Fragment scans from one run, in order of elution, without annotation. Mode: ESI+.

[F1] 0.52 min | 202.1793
84.0445	9
100.0625	8
102.0907	13
114.9723	5
128.9511	6
129.0503	4
161.9411	5
178.1124	6
181.9342	9
184.0590	11
202.1797	100

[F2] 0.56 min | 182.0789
119.0494	13
123.0443	27
136.0755	100
137.0779	6
147.0420	8
159.9683	5
165.0541	59
166.0589	6
182.0803	56

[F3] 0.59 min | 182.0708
119.0473	15
123.0441	24
136.0750	97
137.0774	7
141.9578	5
147.0436	10
159.9692	9
165.0537	100
166.0565	7

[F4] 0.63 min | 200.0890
81.0675	8
109.0656	8
114.9711	8
116.9710	7
119.0160	8
123.0460	11
123.1131	10
128.0703	13
140.0628	9
154.1218	10
158.9591	15
171.0915	10
176.9724	5
182.0860	10
182.1511	9
187.0746	7
200.0886	100

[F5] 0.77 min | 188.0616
86.0923	51
105.9345	45
114.9734	35
142.1218	100
145.9519	35
160.0095	51
163.0184	42
163.9410	36
169.0513	55
170.0804	55
181.9507	84

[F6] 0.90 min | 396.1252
110.9774	7
136.0790	9
155.0255	9
162.0516	10
163.0232	6
212.0723	7
246.0684	12
259.0888	8
262.9854	8
275.0685	7
288.0838	7
296.0275	11
311.0883	10
351.1237	9
353.1099	11
372.0570	7
379.1178	7
396.1261	100

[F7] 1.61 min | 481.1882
128.0026	5
140.0683	5
256.9814	8
264.0835	11
268.0511	9
298.9329	6
332.0471	8
337.0855	6
364.8259	8
368.1370	5
380.1072	7
388.0252	7
401.1461	6
419.1220	8
435.4065	7
442.2933	8
464.1376	7
481.1907	100

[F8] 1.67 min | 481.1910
140.0711	7
149.0173	9
227.0444	5
283.0453	6
294.0733	6
308.8287	7
329.0629	7
338.1481	7
391.9969	8
421.1735	6
426.0624	7
429.9066	10
429.9746	7
450.8218	7
464.8814	7
466.4111	10
479.1248	7
481.1874	100

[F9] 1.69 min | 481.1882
189.0403	5
191.0836	10
244.9426	7
246.9374	7
264.0786	5
264.9420	5
311.1752	5
376.9823	10
383.0567	7
431.1545	8
440.9684	7
478.9415	8
479.1401	7
481.1868	100

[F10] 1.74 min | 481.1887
140.0674	10
142.1429	5
151.0065	5
166.0848	6
172.9546	6
255.9631	6
314.9903	5
319.1319	9
352.0914	8
360.0247	5
374.7282	9
401.1702	7
454.7435	7
457.0011	5
478.2070	6
478.6754	6
479.1855	10
481.1852	100

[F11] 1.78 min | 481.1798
117.0525	43
199.1233	55
204.9819	36
309.0557	55
338.0529	61
383.9465	39
390.9324	39
402.9615	52
438.1280	45
442.0801	80
451.9674	36
455.9805	36
463.1608	36
465.1769	100
468.8916	36
479.1652	48

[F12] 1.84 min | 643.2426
259.0585	21
274.0443	20
285.9601	23
324.9042	20
330.0836	30
330.1070	25
335.0964	20
395.1172	27
423.1408	43
443.1749	27
465.1383	25
523.1844	41
549.1688	23
562.5424	29
597.9252	25
602.0190	20
640.9897	28
643.2379	100

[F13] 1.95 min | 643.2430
143.0686	11
170.0054	11
177.2270	16
278.1100	11
291.0402	16
330.1129	14
331.1097	16
332.1149	13
423.1471	13
499.1709	14
510.6012	12
517.9735	12
603.0270	20
639.9841	11
640.7507	12
641.0101	36
641.2371	35
643.2416	100

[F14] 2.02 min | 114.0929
97.0636	5
100.9462	7
114.0918	100

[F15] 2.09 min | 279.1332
76.0401	8
113.0580	6
116.0717	48
118.9433	10
136.0740	100
136.9209	8
137.0786	10
153.0376	7
170.1004	7
184.0744	8
185.0297	7
186.0780	7
218.1046	7
225.0664	7
259.1104	7
262.0844	7
277.1230	12
279.1310	63

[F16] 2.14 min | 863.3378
117.0604	9
126.0532	9
127.0453	13
143.0688	8
179.1452	8
246.1351	9
278.9509	7
360.0622	9
371.1523	7
423.1407	11
463.1747	16
496.9991	7
521.1898	9
667.1423	7
787.9152	10
860.3107	7
861.1646	8
863.3409	100

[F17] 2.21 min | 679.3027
97.0234	10
113.0594	27
117.0530	9
143.0695	100
144.0771	12
155.0741	16
167.0713	13
173.0769	8
185.0796	22
203.0896	49
221.1002	32
222.1053	10
248.0404	10
279.1461	36
383.0878	9
383.1545	11
401.1817	9
465.0844	8

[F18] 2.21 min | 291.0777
88.0792	7
98.0607	6
142.0507	8
158.1223	12
182.0828	8
188.0698	7
202.9941	6
206.0196	10
218.0806	8
230.0434	10
249.0392	8
251.0736	9
254.1116	9
273.0862	9
274.0874	7
289.0858	23
289.1309	10
291.0740	100

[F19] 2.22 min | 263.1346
261.1295	100
263.1344	30

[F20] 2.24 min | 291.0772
81.0350	10
121.0636	10
122.0245	9
127.0033	9
133.0162	9
143.1217	11
199.0654	9
207.0592	24
244.0956	13
250.9155	9
251.0823	15
252.9789	13
274.0313	11
275.2543	12
280.9189	13
289.0845	100
289.1175	13
289.1789	17

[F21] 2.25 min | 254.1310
87.0428	24
89.0602	43
91.0738	5
103.0403	69
121.0876	21
131.0699	16
133.0849	66
137.0697	5
147.0652	8
151.0976	5
163.0151	5
177.1080	13
204.1089	5
207.0822	8
207.1195	33
235.1148	24
236.0984	7
239.1480	100

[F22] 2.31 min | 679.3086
97.0300	6
101.0602	7
111.0396	7
127.0410	7
139.0745	7
143.0697	100
155.0749	7
161.0779	8
167.0692	7
173.0838	6
185.0807	24
221.1027	22
243.1191	8
261.1301	13
279.1420	32
337.1877	7
658.1898	6
679.3093	7

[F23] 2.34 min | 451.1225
103.0401	2
113.0612	2
130.0634	2
195.0556	4
203.0635	2
204.0676	2
207.0672	3
247.1020	2
249.1410	2
268.0620	3
327.2032	2
331.1695	10
332.1705	4
341.2352	2
359.2298	3
412.0264	2
449.1438	3
451.1203	100

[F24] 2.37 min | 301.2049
89.0603	24
133.0855	25
177.1119	13
283.1740	100
284.1781	13

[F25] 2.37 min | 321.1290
108.0856	3
125.0598	3
151.0744	4
190.0803	4
207.0477	3
230.0933	4
233.0663	3
236.0999	3
261.1288	6
277.0995	3
291.1380	4
319.0947	5
319.1354	64
321.1303	100

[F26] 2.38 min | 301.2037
89.0604	25
133.0856	27
177.1115	12
283.1741	100
284.1773	13

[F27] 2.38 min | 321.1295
261.1287	8
319.1351	100
321.1307	17

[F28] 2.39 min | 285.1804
89.0606	100
90.0632	19
133.0847	62
134.0887	16
177.1105	23
178.1155	13
195.1230	6
239.1442	6
240.1515	8
283.1749	39
285.1766	5

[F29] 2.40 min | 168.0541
84.9614	3
96.0020	2
100.0200	2
125.0251	2
126.0215	2
126.0443	12
135.0492	2
139.0503	20
143.9946	2
145.0142	2
146.0375	2
146.1833	3
147.0349	3
148.0535	7
149.0594	2
155.0482	4
162.0903	2
168.0538	100

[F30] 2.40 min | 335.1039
145.0134	5
163.0310	7
185.9318	5
189.0475	7
195.0556	5
207.0535	12
221.0709	5
233.0691	9
247.0853	6
251.0811	4
265.0966	6
275.1102	26
277.0962	4
333.1137	100
335.1075	84

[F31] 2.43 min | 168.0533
84.9566	4
102.9679	4
113.0356	4
126.0458	7
127.9594	2
139.0514	10
143.9959	2
146.1000	3
147.0363	3
148.0569	17
154.0849	2
162.0073	4
168.0545	100

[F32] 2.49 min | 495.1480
136.0803	3
142.0628	3
142.9393	2
165.9681	2
167.1052	3
177.0468	3
199.0986	4
264.1602	2
375.1998	10
376.1914	3
413.8125	2
429.7658	2
492.1622	4
493.0972	2
493.1430	2
493.1758	2
493.2197	2
495.1490	100

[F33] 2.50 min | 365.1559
103.0325	2
136.0808	3
182.0591	2
194.1806	3
234.0990	3
247.0675	2
312.8425	2
337.7820	2
339.2220	2
341.2289	2
345.1604	2
346.1852	2
347.1104	2
350.1349	2
357.9059	2
362.0399	2
363.1606	27
365.1576	100

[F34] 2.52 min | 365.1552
251.0832	1
277.0958	2
305.1532	3
321.1338	1
363.1621	29
365.1570	100

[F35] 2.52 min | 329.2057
89.0602	90
90.0634	4
133.0853	100
134.0890	6
177.1114	36
221.1388	7
239.1482	6
283.1742	8
327.2011	81

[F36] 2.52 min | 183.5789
100.9907	5
124.9891	6
126.0441	10
139.0511	29
143.0028	5
145.0153	11
148.0576	18
161.0627	100
163.0274	14
181.0370	7

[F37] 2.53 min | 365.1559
305.1572	10
363.1619	100
365.1574	20

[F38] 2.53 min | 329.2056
89.0605	92
90.0632	5
133.0854	100
134.0881	9
177.1111	36
221.1369	8
239.1475	7
283.1753	7
327.2003	88

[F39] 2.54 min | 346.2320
89.0605	39
133.0854	43
177.1114	15
239.1478	4
283.1757	4
327.2003	100
328.2036	27
344.2278	6

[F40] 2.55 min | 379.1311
130.0528	4
207.0536	6
251.0817	10
277.0980	11
319.1340	24
321.1181	8
377.0768	4
377.1395	100
379.1295	86

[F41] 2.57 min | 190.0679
82.0172	8
99.0247	4
103.0371	5
125.9670	4
125.9843	5
126.0449	11
139.0495	11
145.0126	6
146.0406	6
147.1141	5
148.0538	6
152.0578	10
156.9723	6
161.0598	38
177.0448	8
190.0682	100

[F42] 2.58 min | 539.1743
162.0479	2
200.1444	3
219.0357	2
225.1233	2
243.1445	3
271.1253	2
283.1238	2
288.1444	2
331.1800	2
419.2274	10
420.2274	4
437.2308	7
438.2470	2
439.2466	3
524.1790	2
531.7911	2
537.1515	2
539.1755	100

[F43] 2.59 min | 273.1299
87.1007	5
102.0564	4
123.1176	4
128.1087	3
132.0851	3
139.9921	3
149.0584	3
158.0885	3
161.0919	4
163.0044	5
173.0895	2
215.0879	5
229.0607	3
251.0517	8
256.1643	3
273.1294	100

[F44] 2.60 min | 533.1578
198.0579	5
245.1848	4
288.1258	5
328.1743	4
336.9823	6
407.1920	4
437.2370	100
438.2077	5
438.2408	14
451.1376	5
451.2106	11
453.2166	13
472.1218	5
523.1074	4
530.1735	4
531.2059	9
533.1582	43

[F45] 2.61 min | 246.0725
86.0980	100
103.0862	6
123.1148	5
124.0863	5
125.0910	10
132.1011	4
156.0243	6
184.0443	6
189.0387	4
194.0992	7
209.0724	6
218.0041	5
227.0776	10
227.1099	5
228.0864	10
229.0812	6
246.0703	20

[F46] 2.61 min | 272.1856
112.0870	50
116.0708	75
123.1120	48
153.1314	90
156.0147	65
157.9707	55
168.1421	78
175.0414	48
175.1185	65
175.1402	60
182.9765	63
189.1099	90
199.0741	100
218.0344	63
227.1161	73
237.1094	100
243.9286	63
247.0788	53

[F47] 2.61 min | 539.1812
186.0267	41
187.0797	36
231.0020	46
255.1389	42
267.0839	45
319.0280	37
337.1344	51
350.2240	37
352.8629	49
377.1461	34
407.2687	37
410.6560	38
419.0422	34
419.2265	100
462.1397	34
515.1271	39
520.1212	34
537.1380	41

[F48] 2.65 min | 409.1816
349.1820	7
407.1880	62
409.1819	100

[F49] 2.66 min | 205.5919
100.9932	6
126.0447	15
135.0494	4
139.0526	20
145.0169	14
148.0567	13
152.0610	5
161.0642	74
163.0257	19
181.0348	18
183.0769	100
189.0447	13

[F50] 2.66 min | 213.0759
89.0604	10
122.0594	10
136.9866	11
138.0337	10
139.1103	10
147.0381	55
152.9833	10
161.0695	27
168.0509	12
170.0495	11
176.9782	14
181.0616	13
183.0785	25
190.0654	18
191.0606	14
205.0160	17
207.0486	12
213.0764	100

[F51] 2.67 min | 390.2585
89.0603	39
133.0852	39
177.1113	22
221.1367	6
371.2267	100
372.2292	25
373.2308	5
388.2519	16

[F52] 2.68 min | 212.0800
89.0603	4
99.0541	4
119.0049	4
138.0346	9
139.0523	5
143.9958	8
146.0463	8
147.0423	6
148.0552	14
161.0656	31
163.0286	8
174.0776	8
178.9946	4
183.0758	32
184.0732	4
205.0142	13
207.0546	7
212.0799	100

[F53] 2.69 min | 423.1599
207.0538	4
233.0674	9
285.0656	3
309.0707	3
321.1194	5
335.1544	3
363.1657	14
365.0368	3
365.1474	5
403.3204	4
421.1681	78
423.1565	100

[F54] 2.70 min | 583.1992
125.0659	6
129.0999	4
156.0107	8
189.0406	4
197.0873	4
198.0770	4
239.0862	7
270.0614	5
271.0323	9
311.1252	5
313.1689	5
315.1731	4
404.1776	5
463.2497	9
483.2630	4
529.9794	4
558.0178	6
583.2019	100

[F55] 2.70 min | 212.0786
128.9849	8
148.0570	9
153.0912	7
161.0639	30
163.0253	6
183.0789	25
190.0642	16
193.1272	5
212.0804	100

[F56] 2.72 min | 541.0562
156.0104	47
157.0152	5
271.0310	100
272.0326	17
273.0251	7

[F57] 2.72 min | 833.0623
293.0129	100
294.0154	12
295.0096	7
311.0239	6
563.0384	16

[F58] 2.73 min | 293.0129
99.0794	7
102.0955	10
107.0872	5
123.1164	6
145.0418	4
176.1554	6
189.1696	5
193.0127	8
193.1474	6
199.9545	6
202.1088	8
209.0789	4
230.1841	6
239.1558	6
274.1129	7
275.0350	6
276.1389	5
293.0122	100

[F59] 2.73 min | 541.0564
156.0105	45
271.0311	100
272.0332	14
273.0278	7

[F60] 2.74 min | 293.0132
120.0825	9
130.0506	7
196.0823	8
202.1006	11
204.9797	7
213.0559	14
219.0867	9
223.0280	8
224.0152	12
247.1737	7
248.1232	12
263.1347	7
272.1971	9
274.0609	8
276.0972	8
284.1271	14
291.0997	8
293.0128	100

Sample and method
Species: Homo sapiens
MS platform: maXis impact HD
Sample: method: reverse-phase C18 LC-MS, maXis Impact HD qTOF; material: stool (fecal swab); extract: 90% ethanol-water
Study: American Gut Phase 1 - Metabolomics
